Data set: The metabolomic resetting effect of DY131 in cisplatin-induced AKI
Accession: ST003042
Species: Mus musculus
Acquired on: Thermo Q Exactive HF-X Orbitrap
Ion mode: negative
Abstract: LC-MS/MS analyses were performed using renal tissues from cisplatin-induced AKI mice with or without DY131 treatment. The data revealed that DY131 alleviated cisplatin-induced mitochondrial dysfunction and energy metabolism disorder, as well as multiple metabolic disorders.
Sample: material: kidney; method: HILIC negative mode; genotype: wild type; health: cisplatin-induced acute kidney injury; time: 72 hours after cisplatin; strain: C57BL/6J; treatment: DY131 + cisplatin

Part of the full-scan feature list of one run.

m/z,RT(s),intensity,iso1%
104.034,523,1.6e4,-
254.913,524,1.6e5,-
326.187,524,1.2e4,-
125.034,525,2.7e4,-
314.880,526,5.4e4,-
292.923,526,1.9e4,-
336.887,527,2.8e4,-
197.894,527,2.8e4,-
104.042,527,1.9e4,-
228.920,528,1.5e5,-
330.996,528,6.4e4,-
289.949,528,4.2e4,-
290.946,528,2.7e4,-
276.895,528,1.9e4,-
269.212,528,1.5e4,-
374.846,528,1.3e4,-
408.973,528,8.9e3,-
210.972,528,5.9e4,-
274.872,528,5.4e4,-
85.028,528,4.7e4,-
146.023,528,2.9e4,-
108.044,528,1.6e4,-
264.942,528,1.2e4,-
270.938,529,6.0e4,-
348.902,529,2.1e4,-
199.133,530,1.9e4,-
269.942,531,1.9e4,-
163.024,531,1.6e4,-
365.930,531,1.6e4,-
186.112,532,1.3e4,-
287.953,534,8.7e4,-
203.023,534,1.9e4,-
298.156,535,1.3e4,-
75.007,537,1.2e5,-
310.174,537,9.8e3,-
160.910,538,2.0e4,-
181.013,538,1.4e4,-
79.956,541,1.9e4,-
235.953,541,1.6e4,-
91.029,542,2.4e4,-
164.071,542,1.4e4,-
367.927,542,1.0e4,-
76.969,542,1.0e4,-
209.030,543,3.7e4,-
275.872,543,1.4e4,-
176.034,545,3.5e4,-
182.996,545,2.3e4,-
197.894,545,1.9e4,-
104.034,545,1.3e4,-
366.926,546,5.1e4,-
202.026,546,1.3e4,-
98.955,546,5.3e4,-
330.000,546,1.8e4,-
205.035,547,3.3e4,-
118.040,547,2.8e4,-
311.856,547,2.1e4,-
294.880,547,1.8e4,-
90.026,548,7.5e4,-
348.902,548,2.0e4,-
169.086,549,1.5e4,-
126.902,551,2.3e4,-
396.854,551,1.5e4,-
190.017,552,2.6e4,-
298.931,552,1.2e4,-
426.021,553,1.1e4,-
95.951,554,6.4e4,-
102.018,554,3.6e4,-
276.895,554,2.4e4,-
218.006,554,2.1e4,-
308.855,554,1.9e4,-
168.980,554,1.4e4,-
159.065,556,3.0e4,-
225.149,556,1.9e4,-
235.181,556,1.6e4,-
170.081,557,1.5e4,-
99.007,558,5.3e4,-
306.856,558,3.0e4,-
310.855,558,2.8e4,-
185.081,559,3.0e4,-
91.029,559,2.8e4,-
240.870,559,1.9e4,-
203.022,559,1.6e4,-
237.871,559,1.3e4,-
153.029,560,2.1e4,-
313.891,560,1.2e4,-
198.982,561,5.1e4,-
309.856,561,2.9e4,-
207.050,561,1.4e4,-
283.130,561,1.4e4,-
112.039,562,8.1e4,-
134.893,562,2.4e4,-
312.890,563,6.2e4,-
246.950,564,4.3e4,-
253.923,567,2.4e4,-
154.061,569,1.9e4,-
173.081,570,3.6e4,-
163.024,570,2.6e4,-
258.949,570,2.5e4,-
372.970,571,2.2e4,-
207.011,573,2.3e4,-
